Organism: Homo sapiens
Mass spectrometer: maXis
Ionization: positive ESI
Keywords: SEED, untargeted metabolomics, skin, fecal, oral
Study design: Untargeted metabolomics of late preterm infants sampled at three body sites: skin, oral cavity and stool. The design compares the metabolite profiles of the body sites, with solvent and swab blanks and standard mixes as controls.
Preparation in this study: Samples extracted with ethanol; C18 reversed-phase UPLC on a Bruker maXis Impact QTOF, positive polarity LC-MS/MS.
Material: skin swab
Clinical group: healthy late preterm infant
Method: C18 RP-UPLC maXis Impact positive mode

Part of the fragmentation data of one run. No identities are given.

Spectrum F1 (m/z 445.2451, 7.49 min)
{"ions": [[177.034, 2], [179.073, 6], [259.040, 5], [287.110, 2], [315.106, 6], [333.116, 5], [343.175, 2], [371.170, 2], [389.181, 10], [390.184, 2], [443.347, 100], [445.244, 22]]}

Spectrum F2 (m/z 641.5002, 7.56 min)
{"ions": [[85.104, 2], [89.063, 7], [133.089, 15], [149.061, 2], [177.117, 7], [183.216, 3], [325.207, 100], [326.211, 16], [327.216, 3], [337.114, 71], [338.118, 11], [339.113, 3], [575.422, 2], [592.397, 2], [638.396, 2], [639.386, 3]]}

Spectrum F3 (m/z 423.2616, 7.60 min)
{"ions": [[89.063, 4], [133.089, 4], [134.988, 10], [152.998, 56], [154.002, 1], [162.983, 38], [163.988, 3], [180.994, 100], [181.998, 6], [182.999, 2], [199.004, 17], [237.058, 5], [239.152, 1], [255.067, 2], [311.132, 2]]}

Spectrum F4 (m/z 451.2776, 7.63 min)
{"ions": [[395.222, 5], [451.277, 100]]}

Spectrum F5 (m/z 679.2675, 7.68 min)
{"ions": [[243.105, 2], [337.112, 49], [338.118, 10], [365.047, 2], [365.145, 100], [366.148, 24], [367.149, 4], [445.245, 1], [676.478, 1], [677.497, 66]]}

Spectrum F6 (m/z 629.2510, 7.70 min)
{"ions": [[133.092, 3], [149.060, 3], [177.118, 4], [261.118, 23], [262.120, 4], [287.097, 2], [325.203, 3], [337.112, 5], [338.121, 3], [407.070, 2], [409.137, 29], [410.140, 6], [411.142, 2], [415.267, 2], [435.102, 2], [507.213, 12], [508.217, 4], [611.494, 3], [629.250, 100]]}

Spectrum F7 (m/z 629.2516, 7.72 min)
{"ions": [[103.041, 2], [163.082, 2], [177.115, 2], [261.116, 22], [262.120, 5], [287.100, 4], [325.206, 2], [337.113, 3], [338.120, 2], [409.136, 31], [410.138, 9], [507.210, 12], [508.216, 4], [626.347, 2], [629.251, 100]]}

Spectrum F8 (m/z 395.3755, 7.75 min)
{"ions": [[81.075, 18], [93.073, 10], [95.090, 13], [105.047, 10], [107.088, 18], [109.103, 12], [119.090, 11], [131.094, 17], [133.104, 29], [135.113, 12], [136.124, 11], [137.142, 11], [145.104, 78], [147.121, 61], [157.105, 19], [159.120, 100], [160.125, 11], [161.135, 24], [173.135, 20], [185.139, 11], [199.155, 26], [213.169, 24], [241.205, 12], [255.210, 18], [337.105, 11], [395.376, 66]]}

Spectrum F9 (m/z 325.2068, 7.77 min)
{"ions": [[184.208, 16], [186.226, 100], [187.230, 23], [215.031, 15], [325.205, 34]]}

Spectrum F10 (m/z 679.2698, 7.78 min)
{"ions": [[149.063, 1], [337.112, 43], [338.116, 11], [339.120, 1], [365.145, 100], [366.149, 23], [367.154, 4], [677.261, 1], [677.497, 77]]}

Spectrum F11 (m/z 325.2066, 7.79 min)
{"ions": [[186.224, 100], [215.022, 11], [325.206, 68]]}

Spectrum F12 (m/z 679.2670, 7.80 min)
{"ions": [[243.102, 1], [337.112, 41], [338.117, 10], [339.117, 2], [365.145, 100], [366.147, 23], [367.153, 3], [677.373, 2], [677.495, 48]]}

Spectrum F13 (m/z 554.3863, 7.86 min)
{"ions": [[117.094, 3], [551.369, 6], [551.874, 3], [552.375, 3], [552.860, 3], [554.385, 100]]}

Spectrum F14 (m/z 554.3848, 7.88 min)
{"ions": [[551.358, 3], [551.395, 4], [554.384, 100]]}

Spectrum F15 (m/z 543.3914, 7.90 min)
{"ions": [[59.052, 24], [117.093, 47], [337.110, 100], [389.256, 40]]}

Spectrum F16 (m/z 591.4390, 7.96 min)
{"ions": [[289.259, 1], [393.364, 2], [394.366, 1], [411.372, 100], [412.374, 33], [413.380, 7], [429.382, 5], [430.387, 2], [589.442, 42], [591.443, 2]]}

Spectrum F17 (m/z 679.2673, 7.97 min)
{"ions": [[243.104, 1], [337.112, 46], [338.116, 9], [339.119, 1], [365.144, 100], [366.146, 21], [367.154, 5], [676.436, 1], [677.495, 55]]}

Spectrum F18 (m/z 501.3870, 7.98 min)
{"ions": [[501.294, 3], [501.387, 100]]}

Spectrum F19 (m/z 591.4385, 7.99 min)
{"ions": [[337.117, 2], [393.364, 3], [411.373, 100], [412.323, 3], [412.375, 30], [413.382, 5], [429.384, 4], [430.388, 3], [589.440, 50]]}

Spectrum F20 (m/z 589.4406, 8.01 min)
{"ions": [[393.358, 1], [411.313, 2], [411.372, 47], [412.374, 13], [429.379, 2], [587.403, 2], [589.440, 100]]}

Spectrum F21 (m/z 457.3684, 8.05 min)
{"ions": [[149.066, 23], [421.351, 81], [422.360, 38], [437.352, 39], [439.369, 26], [455.322, 33], [455.360, 100]]}

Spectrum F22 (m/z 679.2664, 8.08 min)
{"ions": [[243.106, 1], [337.111, 42], [338.073, 1], [338.115, 9], [365.144, 100], [366.084, 1], [366.148, 20], [367.149, 2], [677.494, 19]]}

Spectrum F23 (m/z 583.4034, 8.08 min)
{"ions": [[133.088, 5], [227.131, 3], [337.113, 4], [580.366, 4], [581.287, 3], [581.372, 3], [583.406, 100]]}

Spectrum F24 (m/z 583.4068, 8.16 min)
{"ions": [[227.131, 2], [337.112, 2], [483.373, 2], [537.998, 2], [580.383, 3], [583.405, 100]]}

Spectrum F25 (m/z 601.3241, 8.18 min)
{"ions": [[177.030, 3], [179.071, 10], [180.076, 2], [215.047, 1], [241.027, 1], [259.039, 17], [260.037, 1], [315.104, 35], [316.110, 5], [317.116, 1], [337.108, 1], [365.144, 4], [371.128, 1], [397.109, 1], [399.208, 1], [407.064, 1], [415.121, 2], [427.195, 3], [443.193, 3], [445.208, 3], [453.167, 1], [471.183, 9], [472.194, 3], [489.195, 2], [499.256, 9], [500.255, 3], [501.269, 5], [502.281, 1], [527.248, 12], [528.250, 4], [545.155, 1], [545.260, 16], [546.263, 5], [547.266, 1], [599.424, 1], [601.323, 100]]}

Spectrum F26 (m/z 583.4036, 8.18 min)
{"ions": [[180.993, 16], [181.996, 6], [199.004, 3], [235.005, 13], [236.012, 4], [244.990, 7], [245.993, 6], [263.000, 30], [264.006, 11], [265.002, 4], [319.064, 4], [337.119, 3], [450.209, 4], [483.369, 3], [558.027, 4], [580.353, 3], [581.352, 3], [583.406, 100]]}

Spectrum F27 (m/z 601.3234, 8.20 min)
{"ions": [[159.020, 1], [177.032, 4], [179.071, 13], [180.074, 1], [197.082, 1], [213.034, 1], [215.050, 1], [241.032, 1], [259.040, 16], [260.041, 1], [315.103, 38], [316.106, 6], [317.109, 1], [365.141, 1], [369.112, 1], [371.129, 1], [397.110, 1], [415.120, 1], [425.181, 1], [427.197, 1], [443.191, 4], [445.206, 2], [453.176, 1], [471.184, 10], [472.190, 2], [489.195, 1], [499.253, 11], [500.256, 3], [501.267, 4], [502.273, 1], [527.249, 16], [528.252, 4], [529.258, 1], [545.260, 15], [546.265, 5], [601.323, 100]]}

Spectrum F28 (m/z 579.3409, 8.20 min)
{"ions": [[134.986, 2], [145.009, 2], [152.999, 6], [162.982, 6], [180.993, 44], [181.996, 1], [188.998, 2], [191.016, 4], [199.004, 11], [207.010, 2], [216.993, 9], [219.010, 8], [235.005, 34], [236.008, 3], [237.056, 7], [244.989, 18], [245.990, 2], [247.076, 1], [263.000, 100], [264.002, 8], [265.006, 2], [275.073, 3], [281.012, 3], [291.069, 5], [293.120, 3], [319.063, 12], [320.068, 2], [337.076, 3], [337.112, 1], [347.128, 2], [375.128, 6], [393.140, 6], [449.203, 9], [450.208, 1], [505.264, 1], [523.278, 1]]}

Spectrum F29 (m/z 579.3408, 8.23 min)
{"ions": [[134.986, 1], [145.008, 2], [152.997, 6], [162.982, 7], [180.993, 48], [181.996, 2], [188.999, 2], [191.017, 3], [199.004, 10], [207.010, 2], [216.994, 8], [219.009, 10], [220.012, 1], [235.005, 41], [236.008, 4], [237.057, 9], [238.062, 1], [244.990, 21], [245.994, 3], [263.000, 100], [264.004, 9], [265.005, 2], [275.073, 3], [281.010, 4], [291.069, 4], [293.121, 3], [319.064, 15], [320.068, 2], [337.072, 4], [347.133, 3], [375.127, 5], [393.138, 7], [421.206, 1], [449.203, 7], [450.205, 2]]}

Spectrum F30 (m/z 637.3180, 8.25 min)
{"ions": [[83.052, 1], [147.120, 8], [148.124, 2], [239.050, 4], [283.116, 1], [295.116, 2], [325.203, 2], [337.030, 23], [337.108, 1], [338.031, 2], [355.041, 1], [393.094, 36], [394.097, 6], [449.158, 1], [469.128, 5], [470.129, 2], [525.189, 30], [526.195, 9], [527.197, 2], [581.253, 100], [582.258, 33], [583.260, 7], [637.318, 45]]}

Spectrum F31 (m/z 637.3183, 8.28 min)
{"ions": [[133.104, 1], [147.120, 8], [148.125, 1], [189.166, 2], [239.052, 4], [283.118, 1], [295.114, 3], [325.206, 3], [337.030, 33], [337.108, 2], [338.036, 3], [393.095, 40], [394.097, 6], [449.159, 1], [469.126, 6], [470.129, 2], [525.190, 37], [526.193, 9], [527.196, 2], [581.125, 1], [581.254, 100], [582.258, 36], [583.262, 7], [637.318, 36]]}

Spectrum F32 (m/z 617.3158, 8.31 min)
{"ions": [[177.037, 3], [179.075, 7], [245.941, 4], [259.038, 7], [269.142, 15], [275.038, 6], [289.954, 4], [290.929, 3], [315.104, 19], [331.091, 5], [331.961, 13], [333.957, 4], [349.970, 5], [351.967, 7], [365.144, 4], [373.975, 5], [389.176, 6], [393.978, 17], [395.971, 4], [413.982, 11], [415.981, 11], [455.999, 18], [476.005, 16], [477.998, 33], [515.234, 3], [540.016, 100], [541.016, 3], [543.240, 7], [544.245, 4], [558.030, 29], [561.252, 9], [562.258, 4], [613.932, 10], [614.440, 3], [615.436, 5], [617.319, 86]]}

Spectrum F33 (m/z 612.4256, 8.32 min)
{"ions": [[180.990, 3], [259.042, 2], [269.141, 5], [315.104, 3], [337.107, 2], [609.415, 4], [612.425, 100]]}

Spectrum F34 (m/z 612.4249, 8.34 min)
{"ions": [[209.055, 1], [269.144, 2], [315.104, 2], [331.105, 2], [337.106, 1], [609.360, 2], [609.407, 2], [612.424, 100]]}

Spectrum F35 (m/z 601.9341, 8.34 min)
{"ions": [[117.094, 4], [175.136, 9], [177.034, 8], [179.071, 25], [180.074, 4], [197.083, 5], [213.033, 7], [215.048, 5], [233.082, 3], [241.025, 4], [253.146, 4], [259.038, 33], [260.043, 4], [261.114, 5], [315.103, 100], [316.104, 12], [333.113, 3], [365.142, 12], [397.107, 5], [415.120, 3], [427.196, 5], [443.189, 8], [445.200, 4], [447.302, 6], [471.186, 27], [472.191, 5], [499.253, 27], [500.256, 7], [501.265, 12], [502.279, 3], [505.348, 6], [527.248, 41], [528.251, 11], [545.256, 40], [546.268, 12], [563.390, 3]]}

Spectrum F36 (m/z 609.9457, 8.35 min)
{"ions": [[117.093, 88], [209.062, 69], [265.123, 73], [331.216, 69], [337.112, 69], [338.119, 73], [351.177, 74], [447.309, 100], [607.314, 68], [607.402, 81]]}

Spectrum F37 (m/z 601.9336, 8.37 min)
{"ions": [[117.094, 26], [175.137, 18], [179.070, 17], [186.131, 8], [233.178, 8], [259.039, 37], [261.115, 16], [313.205, 8], [315.104, 100], [316.107, 20], [331.214, 8], [365.142, 40], [366.145, 13], [371.251, 8], [389.259, 10], [427.198, 9], [443.190, 13], [447.306, 11], [471.182, 27], [499.249, 27], [500.252, 11], [501.268, 14], [505.349, 13], [527.246, 45], [528.253, 14], [545.256, 45], [546.273, 10], [563.378, 16]]}

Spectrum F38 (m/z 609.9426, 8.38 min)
{"ions": [[117.093, 75], [331.221, 64], [337.108, 100], [607.379, 91], [607.420, 96]]}

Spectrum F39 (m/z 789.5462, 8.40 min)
{"ions": [[310.284, 2], [337.116, 4], [445.247, 3], [551.327, 4], [789.548, 100]]}

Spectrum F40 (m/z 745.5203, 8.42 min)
{"ions": [[309.280, 2], [310.289, 2], [337.107, 2], [365.141, 2], [743.504, 2], [745.520, 100]]}
